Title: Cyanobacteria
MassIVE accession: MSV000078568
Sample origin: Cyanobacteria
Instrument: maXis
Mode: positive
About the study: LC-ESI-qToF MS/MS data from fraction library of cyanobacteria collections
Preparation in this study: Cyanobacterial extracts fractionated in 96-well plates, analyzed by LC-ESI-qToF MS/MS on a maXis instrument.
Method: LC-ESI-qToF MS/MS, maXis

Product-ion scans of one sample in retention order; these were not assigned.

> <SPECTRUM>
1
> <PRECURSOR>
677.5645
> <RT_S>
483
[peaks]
249.2085, 9
334.1908, 9
356.2931, 10
373.3125, 11
385.3197, 42
386.3222, 18
645.5284, 17
675.3620, 24
675.4438, 12
677.5594, 100
$$$$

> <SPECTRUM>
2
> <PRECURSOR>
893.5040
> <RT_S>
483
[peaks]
281.0921, 12
315.1087, 13
497.3092, 13
539.2121, 12
576.2830, 12
626.3588, 12
671.3599, 12
765.4066, 23
847.4653, 18
893.4982, 100
$$$$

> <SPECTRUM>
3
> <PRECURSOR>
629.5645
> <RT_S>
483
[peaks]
215.1265, 14
225.0916, 12
306.2671, 19
308.2928, 24
337.3196, 68
338.3226, 26
410.3202, 16
595.5690, 15
627.5286, 15
629.5564, 100
$$$$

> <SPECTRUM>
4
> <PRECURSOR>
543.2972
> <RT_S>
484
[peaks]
142.9394, 17
174.1360, 6
214.1090, 5
362.2713, 8
365.3007, 9
423.3432, 51
424.3438, 15
540.4449, 5
541.5007, 8
543.2921, 100
$$$$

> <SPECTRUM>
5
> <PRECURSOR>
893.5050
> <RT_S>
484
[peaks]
185.0441, 21
315.1019, 16
413.1474, 14
613.3600, 16
659.3357, 15
725.3872, 16
807.4218, 22
847.4643, 18
891.4933, 28
893.5018, 100
$$$$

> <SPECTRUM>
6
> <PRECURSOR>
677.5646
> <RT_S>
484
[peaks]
273.1758, 16
313.2719, 16
356.2968, 17
385.3184, 33
386.3237, 16
600.4204, 13
645.5396, 15
675.3727, 39
675.5454, 17
677.5639, 100
$$$$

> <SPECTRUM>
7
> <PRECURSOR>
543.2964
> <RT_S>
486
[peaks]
142.9374, 16
299.8161, 9
365.2955, 9
399.7461, 7
422.7746, 7
423.3470, 38
424.3411, 25
436.3208, 8
444.2640, 7
543.2911, 100
$$$$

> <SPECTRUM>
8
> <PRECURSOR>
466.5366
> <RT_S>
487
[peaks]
93.0692, 2
194.1191, 2
239.1539, 3
242.2822, 3
346.9575, 2
377.2845, 2
449.3832, 4
463.2817, 2
464.3490, 2
466.5327, 100
$$$$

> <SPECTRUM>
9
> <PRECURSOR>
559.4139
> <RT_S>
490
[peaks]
259.2109, 8
287.2579, 9
313.2244, 9
366.8969, 8
405.3932, 8
532.3893, 9
544.4986, 11
556.3542, 8
557.4243, 9
559.4138, 100
$$$$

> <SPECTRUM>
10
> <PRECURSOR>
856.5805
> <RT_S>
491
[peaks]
288.2644, 7
313.2732, 10
673.4589, 9
675.4597, 7
729.5115, 8
824.5545, 14
825.5529, 10
826.5691, 8
839.4883, 7
856.5731, 100
$$$$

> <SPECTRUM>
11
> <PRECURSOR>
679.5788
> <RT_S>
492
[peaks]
143.1318, 12
179.1010, 13
359.3231, 15
385.3222, 13
387.3347, 20
497.3037, 14
647.5540, 15
677.4799, 100
677.5609, 31
679.5740, 42
$$$$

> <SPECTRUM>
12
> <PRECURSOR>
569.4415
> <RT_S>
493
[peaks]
226.9526, 10
339.3393, 7
371.2252, 10
399.1850, 7
425.7721, 7
441.3622, 7
533.8553, 8
543.9136, 7
567.2639, 7
569.4395, 100
$$$$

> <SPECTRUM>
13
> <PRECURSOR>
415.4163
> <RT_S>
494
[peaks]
135.0532, 11
141.1599, 9
204.1513, 8
331.2291, 8
372.1920, 10
373.2679, 8
379.7793, 8
395.2625, 8
413.2897, 74
413.3240, 100
$$$$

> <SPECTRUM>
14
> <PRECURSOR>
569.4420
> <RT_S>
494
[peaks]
121.1043, 10
157.0412, 7
157.0985, 7
257.2695, 8
313.3124, 9
331.1675, 7
355.2712, 8
442.3536, 7
567.3592, 9
569.4376, 100
$$$$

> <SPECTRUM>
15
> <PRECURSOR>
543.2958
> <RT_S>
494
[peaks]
289.8175, 11
423.3427, 35
424.3431, 16
495.3226, 11
523.4172, 15
540.4205, 23
541.3293, 16
541.4249, 12
541.4885, 12
543.2921, 100
$$$$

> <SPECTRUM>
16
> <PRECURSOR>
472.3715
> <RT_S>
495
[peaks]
180.0424, 8
226.9503, 9
308.2179, 8
401.2841, 10
405.2449, 10
429.2576, 11
467.5467, 8
469.3156, 17
470.3180, 15
472.3694, 100
$$$$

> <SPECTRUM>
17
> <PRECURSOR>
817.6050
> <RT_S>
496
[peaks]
95.0844, 1
127.0473, 1
135.1164, 1
158.9646, 1
226.9500, 4
315.0983, 1
452.3672, 1
657.4531, 1
815.4791, 1
817.5991, 100
$$$$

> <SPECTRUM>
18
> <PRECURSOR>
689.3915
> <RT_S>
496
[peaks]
206.1949, 14
305.2264, 20
399.3342, 35
569.4412, 50
570.4359, 20
647.4217, 20
674.5455, 17
685.4361, 14
686.4276, 18
689.3851, 100
$$$$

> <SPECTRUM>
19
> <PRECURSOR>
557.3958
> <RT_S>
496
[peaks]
201.1701, 5
220.0922, 7
315.1745, 4
444.3111, 4
495.3499, 9
525.3618, 10
526.3672, 5
527.3867, 10
555.2853, 6
557.3907, 100
$$$$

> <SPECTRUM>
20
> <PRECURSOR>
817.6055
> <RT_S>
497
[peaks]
149.0939, 1
226.9512, 2
313.2731, 1
342.2596, 1
466.5365, 1
659.4354, 1
815.5709, 1
817.6001, 100
$$$$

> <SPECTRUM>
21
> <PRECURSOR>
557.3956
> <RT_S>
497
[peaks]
190.0850, 4
220.0943, 6
495.3504, 5
496.3618, 5
525.3677, 21
526.3663, 5
527.3796, 21
554.2542, 7
555.2598, 3
557.3911, 100
$$$$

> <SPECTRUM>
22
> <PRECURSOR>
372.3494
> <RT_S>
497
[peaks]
106.0848, 39
163.0762, 8
172.0907, 8
226.2517, 9
291.2281, 9
312.2948, 9
354.3419, 8
370.2610, 24
370.2996, 31
372.3460, 100
$$$$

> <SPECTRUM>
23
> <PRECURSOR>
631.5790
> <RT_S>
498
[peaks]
226.9485, 15
310.3146, 26
337.3189, 27
339.3355, 64
340.3380, 35
362.9199, 16
599.5511, 16
629.3925, 25
629.5601, 96
631.5742, 100
$$$$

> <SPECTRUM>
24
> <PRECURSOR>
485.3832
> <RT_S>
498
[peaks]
189.1575, 7
195.1188, 6
288.1184, 8
331.2102, 6
338.7286, 7
373.7171, 6
386.2325, 9
404.1949, 8
482.2917, 13
485.3790, 100
$$$$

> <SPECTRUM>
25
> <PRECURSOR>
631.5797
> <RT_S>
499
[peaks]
226.9498, 13
308.2930, 14
310.3117, 12
337.3192, 32
339.3379, 64
340.3424, 33
598.5294, 11
599.5453, 23
629.5602, 35
631.5757, 100
$$$$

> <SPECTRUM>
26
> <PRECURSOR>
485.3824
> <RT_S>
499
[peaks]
117.0795, 6
182.0506, 6
226.9588, 6
249.1834, 6
261.1269, 8
288.0577, 6
303.9205, 7
349.1894, 9
483.3568, 6
485.3784, 100
$$$$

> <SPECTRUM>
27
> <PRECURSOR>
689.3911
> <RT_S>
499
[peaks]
133.0963, 12
307.1560, 10
366.3511, 10
401.3488, 26
511.4235, 10
569.4373, 22
570.4359, 34
687.4291, 12
687.5956, 11
689.3883, 100
$$$$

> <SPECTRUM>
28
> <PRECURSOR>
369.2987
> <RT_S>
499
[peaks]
106.0831, 6
137.1333, 6
215.1002, 6
273.1526, 6
289.1295, 6
299.1855, 6
300.1985, 6
367.2504, 9
367.7849, 7
369.2960, 100
$$$$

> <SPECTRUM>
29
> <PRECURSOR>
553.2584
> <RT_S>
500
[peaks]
220.0886, 12
225.1637, 8
228.0970, 8
252.2059, 9
419.1854, 8
497.6950, 10
512.3654, 8
518.3315, 10
551.3488, 12
553.2563, 100
$$$$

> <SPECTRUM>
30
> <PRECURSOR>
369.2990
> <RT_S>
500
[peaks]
147.1190, 6
188.9823, 5
211.1721, 6
217.1751, 5
231.0977, 5
347.6853, 5
352.4331, 4
367.3237, 5
367.3885, 5
369.2986, 100
$$$$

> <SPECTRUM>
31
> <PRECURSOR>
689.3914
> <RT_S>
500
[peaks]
177.1114, 9
273.2024, 10
337.2351, 12
369.3023, 10
399.3326, 11
569.4427, 42
570.4415, 18
686.4252, 17
687.4285, 16
689.3848, 100
$$$$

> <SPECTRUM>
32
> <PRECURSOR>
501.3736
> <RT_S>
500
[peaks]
90.9787, 40
226.9491, 100
388.8820, 39
405.3809, 42
407.7406, 38
454.9243, 49
466.4024, 41
467.3055, 49
498.3180, 42
498.3524, 45
$$$$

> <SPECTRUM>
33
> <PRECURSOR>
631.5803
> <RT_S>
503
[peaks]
203.0520, 17
310.3115, 7
327.3411, 4
339.3368, 22
340.3383, 6
597.5782, 4
613.4040, 5
614.4108, 5
629.5634, 8
631.5775, 100
$$$$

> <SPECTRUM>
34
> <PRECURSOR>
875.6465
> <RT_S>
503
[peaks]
158.0829, 5
201.1141, 5
317.2314, 5
575.2906, 4
575.6726, 4
732.9946, 4
810.0069, 4
871.5691, 6
873.4727, 4
875.6429, 100
$$$$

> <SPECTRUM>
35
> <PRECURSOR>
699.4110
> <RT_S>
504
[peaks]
121.0692, 27
315.2034, 27
443.2233, 31
497.3101, 34
498.3081, 28
613.4097, 45
631.4160, 50
632.4135, 40
653.3983, 100
695.5870, 27
$$$$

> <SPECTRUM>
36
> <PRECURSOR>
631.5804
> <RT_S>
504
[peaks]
203.0529, 23
310.3106, 6
339.3362, 29
340.3403, 9
412.3605, 6
599.5486, 5
613.4037, 7
614.4115, 5
629.5629, 9
631.5786, 100
$$$$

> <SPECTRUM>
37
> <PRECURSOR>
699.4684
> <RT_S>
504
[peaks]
430.9036, 4
443.2210, 23
444.2238, 7
497.3046, 12
498.3107, 4
517.3829, 4
631.4228, 10
632.4195, 4
653.4048, 7
699.4653, 100
$$$$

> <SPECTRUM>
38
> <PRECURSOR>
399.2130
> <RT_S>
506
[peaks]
150.1300, 3
169.9721, 3
207.0448, 4
286.1423, 3
354.3896, 4
377.1883, 4
396.3731, 6
397.2700, 5
397.3349, 5
399.2133, 100
$$$$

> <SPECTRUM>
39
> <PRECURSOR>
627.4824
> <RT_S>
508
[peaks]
142.9340, 32
310.3113, 51
337.3183, 39
339.3330, 100
351.3343, 49
599.5491, 69
625.2617, 32
625.4053, 42
625.4884, 36
625.5780, 40
$$$$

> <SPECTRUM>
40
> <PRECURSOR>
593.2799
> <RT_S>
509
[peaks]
446.2186, 7
460.2198, 10
477.2285, 6
492.2615, 8
505.2204, 10
533.2574, 46
534.2543, 15
564.2399, 6
574.5192, 13
593.2742, 100
$$$$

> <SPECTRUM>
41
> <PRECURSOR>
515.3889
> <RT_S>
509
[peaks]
90.9787, 7
226.2528, 5
227.1329, 4
339.3447, 5
365.1371, 5
416.8331, 5
432.2767, 5
472.3050, 5
482.3234, 6
515.3895, 100
$$$$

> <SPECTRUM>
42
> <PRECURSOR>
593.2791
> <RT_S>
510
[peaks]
262.2495, 3
460.2383, 3
505.2219, 4
533.2568, 17
534.2531, 12
556.5086, 3
574.5198, 11
575.5193, 4
591.3734, 5
593.2764, 100
$$$$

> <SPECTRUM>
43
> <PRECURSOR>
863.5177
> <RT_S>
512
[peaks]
185.0388, 8
373.1093, 9
497.3069, 16
613.3495, 8
625.3631, 17
665.3856, 18
705.4212, 14
706.4183, 7
861.4882, 8
863.5096, 100
$$$$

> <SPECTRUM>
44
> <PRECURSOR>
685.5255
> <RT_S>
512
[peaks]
196.0959, 5
212.1390, 4
239.0556, 4
247.0954, 4
361.3437, 5
681.6255, 5
683.4294, 6
683.5505, 6
683.5963, 6
685.5206, 100
$$$$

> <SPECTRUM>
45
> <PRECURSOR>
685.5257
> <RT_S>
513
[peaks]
265.2305, 5
313.2833, 4
509.4592, 5
615.4229, 13
615.5148, 5
616.4213, 6
617.4476, 5
683.4022, 6
683.4633, 6
685.5209, 100
$$$$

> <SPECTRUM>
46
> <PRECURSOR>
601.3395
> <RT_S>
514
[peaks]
147.1178, 4
423.3404, 6
481.3863, 36
482.3946, 6
527.4802, 13
545.4916, 10
546.4916, 7
563.4957, 6
564.4943, 5
601.3353, 100
$$$$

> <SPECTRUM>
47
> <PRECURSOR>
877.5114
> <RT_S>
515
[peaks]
466.5378, 14
543.2907, 48
545.2988, 18
655.3515, 16
749.4194, 15
750.4238, 25
831.4590, 40
832.4660, 21
833.4685, 13
877.5050, 100
$$$$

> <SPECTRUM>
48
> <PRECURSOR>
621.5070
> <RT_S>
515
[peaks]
95.0885, 12
485.2310, 21
499.3860, 13
513.2120, 11
535.2394, 11
551.2592, 14
559.2325, 12
618.4580, 20
619.4416, 15
621.5043, 100
$$$$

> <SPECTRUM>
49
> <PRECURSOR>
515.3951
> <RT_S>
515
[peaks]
226.2698, 9
239.2393, 19
257.2419, 10
275.2602, 10
315.1888, 9
381.3122, 7
408.8300, 7
416.7476, 8
455.8921, 7
515.3896, 100
$$$$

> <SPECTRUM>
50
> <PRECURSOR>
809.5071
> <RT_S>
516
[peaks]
277.1791, 2
313.2743, 1
335.1816, 3
497.3094, 5
498.3119, 2
553.2618, 13
554.2642, 2
647.4456, 1
648.4481, 1
809.5022, 100
$$$$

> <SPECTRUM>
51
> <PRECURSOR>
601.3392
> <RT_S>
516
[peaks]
142.9375, 2
423.3424, 14
424.3498, 5
439.3453, 2
481.3855, 60
482.3885, 14
483.3864, 3
545.4935, 2
586.5315, 2
601.3357, 100
$$$$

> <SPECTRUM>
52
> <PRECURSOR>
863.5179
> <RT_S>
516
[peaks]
497.3069, 26
543.2941, 17
544.2947, 13
559.2852, 27
625.3548, 16
626.3541, 10
665.3866, 12
666.3928, 11
861.5112, 100
863.5120, 96
$$$$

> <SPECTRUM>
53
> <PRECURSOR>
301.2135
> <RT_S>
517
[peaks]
121.0778, 7
215.1412, 6
239.2379, 15
240.2389, 14
241.2332, 7
257.2451, 22
258.2490, 62
259.2539, 19
276.2597, 13
301.2096, 100
$$$$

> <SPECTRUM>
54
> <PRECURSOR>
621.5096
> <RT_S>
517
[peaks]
104.8567, 13
270.2566, 18
351.2075, 15
499.3967, 15
543.4218, 14
589.4523, 14
618.4323, 68
619.4290, 14
619.4390, 30
621.5061, 100
$$$$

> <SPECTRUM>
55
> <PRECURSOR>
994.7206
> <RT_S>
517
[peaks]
474.3907, 21
475.3941, 10
640.3682, 8
654.5312, 10
920.6398, 55
921.6448, 33
922.6487, 13
976.7008, 14
977.7047, 9
994.7144, 100
$$$$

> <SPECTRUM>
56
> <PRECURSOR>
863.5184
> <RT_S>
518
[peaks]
497.3117, 11
543.2944, 15
544.2983, 9
559.2901, 15
625.3564, 14
626.3670, 13
745.4377, 8
817.4665, 7
861.5143, 100
863.5156, 63
$$$$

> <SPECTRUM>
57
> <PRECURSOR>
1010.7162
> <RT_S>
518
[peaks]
199.0555, 21
472.3806, 15
490.3886, 21
491.4019, 15
782.5075, 14
880.5685, 18
880.5835, 14
881.5771, 11
992.7141, 12
1010.7144, 100
$$$$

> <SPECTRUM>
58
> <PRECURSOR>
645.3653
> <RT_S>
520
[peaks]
310.3118, 23
353.3518, 51
354.3545, 52
466.2310, 15
525.4045, 16
568.2640, 21
642.2986, 22
642.5934, 16
643.4006, 23
645.3621, 100
$$$$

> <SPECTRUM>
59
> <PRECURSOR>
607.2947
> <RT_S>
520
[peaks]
447.2165, 4
460.2273, 3
461.2318, 3
506.2311, 3
533.2552, 21
534.2617, 9
535.2695, 18
536.2717, 9
605.4186, 3
607.2923, 100
$$$$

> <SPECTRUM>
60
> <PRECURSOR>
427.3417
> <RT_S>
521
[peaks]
97.1021, 5
111.1147, 5
122.0611, 6
147.1177, 5
213.1813, 6
226.9538, 17
246.9425, 4
382.3746, 6
424.7687, 6
427.3389, 100
$$$$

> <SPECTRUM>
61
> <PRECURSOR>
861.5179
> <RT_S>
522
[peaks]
409.1872, 10
497.3121, 20
543.2930, 21
544.2927, 21
545.2928, 14
559.2902, 14
679.4001, 12
829.5035, 11
859.4946, 46
861.5091, 100
$$$$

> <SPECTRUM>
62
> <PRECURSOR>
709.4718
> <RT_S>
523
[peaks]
173.0899, 10
184.0923, 12
278.2524, 10
483.2775, 10
494.5738, 13
531.2286, 11
705.4922, 15
706.4690, 11
707.4946, 36
709.4683, 100
$$$$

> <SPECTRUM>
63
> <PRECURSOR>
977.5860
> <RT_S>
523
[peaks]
243.1416, 10
522.5980, 10
659.3535, 10
781.3312, 9
937.7596, 12
973.5757, 9
973.7252, 10
975.5696, 16
975.6708, 9
977.5803, 100
$$$$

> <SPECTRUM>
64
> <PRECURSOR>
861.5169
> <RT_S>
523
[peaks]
301.2136, 11
315.1102, 10
329.1205, 11
497.2993, 16
543.2901, 36
544.2876, 10
557.2716, 24
665.3843, 14
859.4953, 37
861.5125, 100
$$$$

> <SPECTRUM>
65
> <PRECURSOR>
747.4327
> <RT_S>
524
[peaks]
508.5880, 12
627.4805, 30
628.4760, 15
629.4761, 11
664.9610, 12
710.4214, 13
711.3860, 12
744.4557, 14
744.5627, 12
747.4281, 100
$$$$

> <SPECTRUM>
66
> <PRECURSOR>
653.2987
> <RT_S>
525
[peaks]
365.3506, 26
453.3420, 13
503.2435, 24
504.2505, 17
521.2610, 24
565.2441, 88
566.2471, 49
650.5307, 14
651.4519, 20
653.2958, 100
$$$$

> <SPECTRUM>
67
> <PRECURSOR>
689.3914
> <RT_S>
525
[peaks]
236.1046, 7
376.3270, 7
569.4476, 8
570.4342, 10
617.3304, 7
686.4278, 10
687.4230, 11
687.4828, 9
687.6008, 8
689.3876, 100
$$$$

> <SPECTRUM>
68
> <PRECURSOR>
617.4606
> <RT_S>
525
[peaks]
183.1265, 14
228.1540, 13
272.1440, 12
339.3352, 18
548.2989, 12
597.5679, 11
613.5624, 14
614.5662, 44
615.5874, 17
617.4545, 100
$$$$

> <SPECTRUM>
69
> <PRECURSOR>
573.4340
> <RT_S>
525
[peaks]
163.1095, 6
181.1416, 6
313.2760, 8
484.3319, 6
502.1984, 6
556.5042, 9
557.5096, 7
558.4983, 7
570.3124, 7
573.4302, 100
$$$$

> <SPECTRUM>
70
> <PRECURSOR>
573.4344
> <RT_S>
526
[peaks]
131.0911, 7
149.1004, 7
261.0180, 7
287.2278, 7
540.8401, 7
556.5098, 8
570.8738, 7
571.3162, 8
571.4050, 8
573.4313, 100
$$$$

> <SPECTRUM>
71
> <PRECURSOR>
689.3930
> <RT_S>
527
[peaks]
313.2718, 9
394.2580, 9
569.4648, 9
570.4344, 10
600.3285, 10
685.4157, 11
686.4399, 9
687.0935, 9
687.3798, 17
689.3871, 100
$$$$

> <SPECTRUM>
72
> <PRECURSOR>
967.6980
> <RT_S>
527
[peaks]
226.9522, 18
320.2556, 14
338.2752, 14
390.3670, 14
490.3825, 14
495.2937, 14
575.2770, 15
952.7061, 16
964.6718, 18
967.6887, 100
$$$$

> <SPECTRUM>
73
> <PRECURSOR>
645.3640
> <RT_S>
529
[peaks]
310.3127, 7
353.3504, 29
354.3517, 9
387.1768, 8
525.4149, 13
642.3001, 8
643.2300, 21
643.3957, 7
643.5706, 8
645.3617, 100
$$$$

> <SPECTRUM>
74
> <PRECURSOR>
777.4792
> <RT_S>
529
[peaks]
313.2711, 39
423.3441, 33
469.2780, 14
497.3099, 23
650.3929, 20
731.4317, 41
732.4380, 25
760.4692, 15
775.4958, 16
777.4765, 100
$$$$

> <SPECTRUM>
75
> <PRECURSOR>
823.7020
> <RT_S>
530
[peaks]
209.1439, 11
228.1152, 9
229.1806, 9
423.3456, 100
424.3474, 51
425.3536, 12
659.4580, 9
819.4946, 9
821.4968, 18
821.5986, 12
$$$$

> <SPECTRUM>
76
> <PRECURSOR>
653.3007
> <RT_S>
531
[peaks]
465.2285, 15
480.2506, 18
503.2440, 9
521.2531, 17
547.2253, 8
565.2440, 59
566.2448, 26
580.2716, 7
651.5477, 7
653.2974, 100
$$$$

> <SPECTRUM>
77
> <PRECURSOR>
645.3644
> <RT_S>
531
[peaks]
98.1035, 11
147.0850, 9
310.3085, 11
353.3517, 35
354.3510, 10
525.4030, 17
554.2847, 9
642.2935, 10
643.4273, 23
645.3596, 100
$$$$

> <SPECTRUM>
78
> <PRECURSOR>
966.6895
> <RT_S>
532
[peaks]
199.0548, 26
263.2124, 12
360.2470, 20
490.3800, 24
654.3631, 15
708.5035, 18
709.4979, 12
766.5145, 12
836.5452, 18
966.6874, 100
$$$$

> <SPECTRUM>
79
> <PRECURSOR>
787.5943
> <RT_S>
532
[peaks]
132.0927, 4
175.1093, 4
235.1363, 4
277.0186, 4
313.2729, 6
373.2755, 5
478.2803, 4
721.5084, 8
785.5436, 6
787.5861, 100
$$$$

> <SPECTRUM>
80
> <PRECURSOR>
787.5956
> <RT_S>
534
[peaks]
91.0566, 5
223.1077, 5
308.2701, 6
313.2774, 11
433.7473, 5
494.4722, 5
719.4836, 5
784.6649, 5
785.6603, 5
787.5909, 100
$$$$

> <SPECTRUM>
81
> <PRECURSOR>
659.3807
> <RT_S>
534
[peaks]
277.1809, 8
310.3108, 9
336.3246, 11
365.3517, 17
366.3516, 13
481.3829, 16
539.4276, 82
540.4266, 14
657.5903, 11
659.3768, 100
$$$$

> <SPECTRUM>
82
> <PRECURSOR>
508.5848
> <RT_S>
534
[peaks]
124.0747, 5
143.0865, 5
146.1165, 5
172.1197, 5
188.1023, 5
244.1978, 5
435.3363, 5
437.1738, 5
505.8000, 5
508.5792, 100
$$$$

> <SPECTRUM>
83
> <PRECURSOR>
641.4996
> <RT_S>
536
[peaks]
353.3550, 9
421.2401, 6
465.2201, 9
552.2645, 6
558.4466, 9
639.2826, 50
639.3950, 12
639.4603, 7
639.5853, 12
641.4979, 100
$$$$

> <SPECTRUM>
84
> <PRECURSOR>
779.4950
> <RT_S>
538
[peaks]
226.9513, 12
497.3138, 14
498.3140, 13
557.4391, 12
569.3261, 10
641.4971, 10
652.4032, 12
734.4446, 13
777.4672, 36
779.4891, 100
$$$$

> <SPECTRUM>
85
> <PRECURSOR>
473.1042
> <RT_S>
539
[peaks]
116.0528, 14
172.1147, 42
173.1198, 7
217.0812, 5
286.0345, 10
338.6814, 5
397.1518, 6
471.1047, 95
471.3182, 10
473.1033, 100
$$$$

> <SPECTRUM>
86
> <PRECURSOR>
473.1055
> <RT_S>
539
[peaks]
116.0518, 9
172.1148, 24
286.0358, 5
288.0317, 3
471.1048, 100
471.3258, 4
471.3583, 4
473.1024, 72
$$$$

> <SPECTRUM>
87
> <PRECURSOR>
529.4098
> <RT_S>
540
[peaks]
144.0783, 7
226.9493, 7
253.2083, 7
256.2961, 5
294.2861, 5
496.7930, 5
509.3278, 6
526.5223, 6
527.3405, 5
529.4044, 100
$$$$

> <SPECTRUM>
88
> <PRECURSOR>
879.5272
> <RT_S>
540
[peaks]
116.0532, 5
128.1428, 4
172.1151, 17
286.0346, 5
471.1043, 100
472.1067, 25
473.1011, 59
474.1038, 14
475.0997, 10
879.5208, 4
$$$$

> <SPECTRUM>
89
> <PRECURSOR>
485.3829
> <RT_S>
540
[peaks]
153.1321, 7
229.0685, 5
319.1620, 5
336.9287, 5
388.2613, 5
482.3029, 8
482.5561, 6
482.8152, 5
483.3085, 5
485.3795, 100
$$$$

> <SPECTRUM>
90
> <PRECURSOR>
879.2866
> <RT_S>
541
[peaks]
172.1152, 20
286.0343, 5
471.1043, 100
472.1064, 22
473.1025, 68
474.1040, 11
475.1010, 7
$$$$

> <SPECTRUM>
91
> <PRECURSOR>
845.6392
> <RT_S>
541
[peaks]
226.9490, 15
259.0408, 9
275.9428, 10
302.8461, 10
416.2116, 10
495.5657, 10
656.3764, 10
661.3400, 9
773.4723, 12
845.6321, 100
$$$$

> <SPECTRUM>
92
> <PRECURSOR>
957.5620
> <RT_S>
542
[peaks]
158.9623, 11
205.1618, 12
226.9539, 19
271.2418, 11
367.2243, 13
376.2767, 11
493.2821, 11
655.3194, 16
760.8813, 11
957.5485, 100
$$$$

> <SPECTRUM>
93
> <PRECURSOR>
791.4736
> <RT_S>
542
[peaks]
226.9567, 12
313.2728, 14
489.2481, 28
490.2443, 10
543.2903, 23
787.6053, 10
789.4919, 8
789.5993, 10
789.6605, 9
791.4700, 100
$$$$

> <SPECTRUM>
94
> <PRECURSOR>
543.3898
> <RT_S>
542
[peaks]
379.9806, 9
406.2146, 9
509.3551, 11
510.3397, 9
522.6837, 9
533.3121, 9
540.3677, 11
540.8651, 15
541.3669, 22
543.3890, 100
$$$$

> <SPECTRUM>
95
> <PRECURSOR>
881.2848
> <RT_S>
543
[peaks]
116.0550, 5
128.1417, 6
172.1157, 19
471.1049, 100
472.1089, 27
473.1022, 65
474.1037, 21
475.1036, 12
543.2963, 6
879.5236, 8
$$$$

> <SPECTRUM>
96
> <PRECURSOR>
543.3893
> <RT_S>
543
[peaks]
132.9840, 8
175.0750, 7
195.1469, 8
287.0961, 8
375.2737, 8
425.2953, 9
523.9724, 8
524.3278, 7
540.8583, 9
543.3860, 100
$$$$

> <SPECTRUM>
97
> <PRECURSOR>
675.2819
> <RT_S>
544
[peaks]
421.2368, 19
503.2458, 23
535.2683, 87
536.2766, 21
549.2872, 41
551.2869, 18
557.2477, 18
602.2473, 24
673.5429, 22
675.2794, 100
$$$$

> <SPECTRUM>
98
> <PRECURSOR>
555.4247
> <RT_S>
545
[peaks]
142.9401, 9
226.9530, 5
262.2508, 5
339.3264, 5
369.3059, 5
524.8648, 6
538.4770, 5
552.5948, 5
553.2687, 7
555.4227, 100
$$$$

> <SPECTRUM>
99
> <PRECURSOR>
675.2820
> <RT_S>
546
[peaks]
380.3780, 12
417.2794, 11
434.2454, 17
521.2991, 13
535.2744, 28
536.2640, 17
549.2854, 59
550.2923, 18
616.2662, 17
675.2824, 100
$$$$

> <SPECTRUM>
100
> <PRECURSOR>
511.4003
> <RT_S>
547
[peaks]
185.1316, 3
226.9490, 3
270.3178, 4
471.1118, 3
473.1068, 3
508.5809, 53
509.3198, 4
509.5837, 38
509.6594, 9
511.3980, 100
$$$$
